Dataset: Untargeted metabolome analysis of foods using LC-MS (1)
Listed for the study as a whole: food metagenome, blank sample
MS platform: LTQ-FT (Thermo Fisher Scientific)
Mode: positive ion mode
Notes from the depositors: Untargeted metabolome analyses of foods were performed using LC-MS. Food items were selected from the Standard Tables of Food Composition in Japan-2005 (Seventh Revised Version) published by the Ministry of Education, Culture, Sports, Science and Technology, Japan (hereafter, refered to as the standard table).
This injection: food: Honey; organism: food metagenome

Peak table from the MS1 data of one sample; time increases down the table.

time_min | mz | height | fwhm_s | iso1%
25.96 | 328.138 | 3.9e6 | 32 | 10
25.96 | 310.128 | 1.0e5 | 24 | -
26.04 | 310.128 | 8.4e4 | 13 | 20
26.33 | 613.797 | 1.1e5 | 13 | -
26.33 | 690.520 | 1.0e5 | 17 | -
26.33 | 964.819 | 1.0e5 | 25 | -
26.33 | 962.241 | 9.3e4 | 25 | -
26.33 | 562.949 | 9.2e4 | 30 | -
26.33 | 612.644 | 8.8e4 | 30 | -
26.33 | 614.736 | 8.6e4 | 30 | -
26.33 | 967.411 | 8.4e4 | 28 | -
26.36 | 166.086 | 1.6e5 | 12 | -
26.41 | 843.093 | 1.0e5 | 30 | -
26.44 | 166.086 | 2.2e5 | 32 | 10
26.47 | 166.085 | 2.6e5 | 13 | 9
26.47 | 346.149 | 1.6e5 | 28 | -
26.50 | 685.280 | 9.9e4 | 23 | 40
26.56 | 670.254 | 8.3e4 | 37 | 31
26.61 | 166.086 | 2.1e5 | 12 | -
26.64 | 508.201 | 1.7e5 | 39 | -
26.64 | 430.206 | 1.2e5 | 20 | 26
27.66 | 325.112 | 1.0e5 | 146 | -
27.81 | 414.045 | 8.7e4 | 7 | -
29.36 | 325.113 | 8.0e4 | 26 | 14
31.90 | 367.149 | 5.2e5 | 26 | 16
32.84 | 505.218 | 1.1e5 | 15 | 24
33.12 | 571.285 | 8.8e5 | 19 | 25
33.20 | 555.291 | 1.3e5 | 26 | 32
33.26 | 205.096 | 1.2e5 | 21 | 17
33.29 | 205.097 | 2.2e5 | 17 | 9
33.32 | 505.217 | 3.5e5 | 16 | 24
34.02 | 367.149 | 2.5e5 | 19 | 17
34.05 | 414.045 | 1.1e5 | 7 | 11
34.46 | 480.255 | 1.2e5 | 18 | 21
34.67 | 367.195 | 1.1e6 | 12 | 13
34.67 | 733.384 | 4.9e5 | 10 | 30
34.67 | 755.366 | 2.6e5 | 14 | 33
34.67 | 384.223 | 1.2e5 | 16 | 18
34.67 | 389.178 | 1.0e5 | 28 | 15
34.75 | 684.391 | 1.1e5 | 12 | 30
35.74 | 303.134 | 1.2e5 | 15 | 18
36.02 | 190.050 | 2.3e5 | 13 | 7
36.13 | 379.092 | 3.5e5 | 27 | 19
36.13 | 190.050 | 2.9e5 | 15 | 10
36.13 | 190.049 | 2.6e5 | 15 | 11
36.38 | 427.255 | 1.0e5 | 25 | 25
36.41 | 409.279 | 1.2e5 | 12 | 20
36.78 | 261.087 | 9.2e4 | 14 | 12
37.27 | 649.260 | 9.0e4 | 14 | 29
37.30 | 567.291 | 1.0e5 | 21 | 28
37.38 | 217.097 | 2.0e5 | 15 | 11
37.41 | 553.239 | 1.7e5 | 17 | 25
37.44 | 741.307 | 1.2e5 | 21 | 36
37.47 | 597.265 | 8.1e4 | 16 | 26
37.53 | 217.097 | 9.7e4 | 9 | -
37.81 | 287.139 | 8.7e4 | 17 | 15
38.04 | 261.087 | 1.0e5 | 19 | 15
38.10 | 477.214 | 8.5e4 | 18 | 20
38.51 | 373.149 | 5.0e5 | 15 | 14
38.51 | 745.290 | 2.8e5 | 12 | 33
38.59 | 603.254 | 2.0e5 | 13 | 30
38.75 | 377.289 | 1.8e5 | 16 | 19
38.75 | 477.214 | 1.8e5 | 22 | 23
38.75 | 617.306 | 9.2e4 | 13 | 41
38.80 | 310.178 | 9.1e4 | 14 | 30
38.85 | 542.244 | 2.3e5 | 72 | 24
39.32 | 611.197 | 1.1e5 | 12 | 29
39.34 | 489.196 | 1.2e5 | 130 | 26
39.37 | 507.207 | 1.7e5 | 97 | 23
39.94 | 544.259 | 8.5e4 | 99 | -
40.86 | 741.222 | 4.6e5 | 13 | 30
41.08 | 269.128 | 9.0e4 | 15 | 18
41.36 | 265.143 | 1.2e5 | 16 | 14
41.54 | 611.160 | 8.9e4 | 20 | 27
41.69 | 430.185 | 2.4e5 | 24 | 19
42.39 | 507.207 | 1.5e5 | 20 | 20
42.39 | 611.160 | 1.1e5 | 14 | 31
42.39 | 542.244 | 8.9e4 | 20 | 22
42.42 | 757.218 | 9.7e4 | 12 | 32
42.51 | 724.423 | 9.4e4 | 18 | 36
42.84 | 438.238 | 1.0e5 | 18 | 25
42.87 | 430.185 | 1.9e5 | 18 | 22
43.36 | 595.165 | 1.9e5 | 15 | 28
43.45 | 241.143 | 3.2e5 | 32 | 12
43.61 | 625.175 | 3.4e5 | 13 | 24
44.07 | 595.165 | 1.4e5 | 13 | 28
44.35 | 747.304 | 8.8e4 | 100 | 36
44.41 | 345.154 | 5.4e5 | 77 | 14
44.41 | 380.191 | 4.4e5 | 27 | 13
44.41 | 689.301 | 1.0e5 | 14 | 36
44.41 | 742.349 | 1.0e5 | 20 | 34
44.41 | 779.240 | 9.1e4 | 22 | 36
44.41 | 707.312 | 8.3e4 | 14 | 34
44.43 | 363.165 | 2.4e5 | 15 | 14
44.43 | 309.133 | 1.4e5 | 17 | 18
44.65 | 595.165 | 8.7e4 | 13 | 31
45.09 | 363.164 | 2.5e5 | 16 | 14
45.12 | 309.133 | 1.4e5 | 16 | 18
45.12 | 689.301 | 8.6e4 | 12 | 37
45.27 | 347.170 | 1.5e5 | 54 | 17
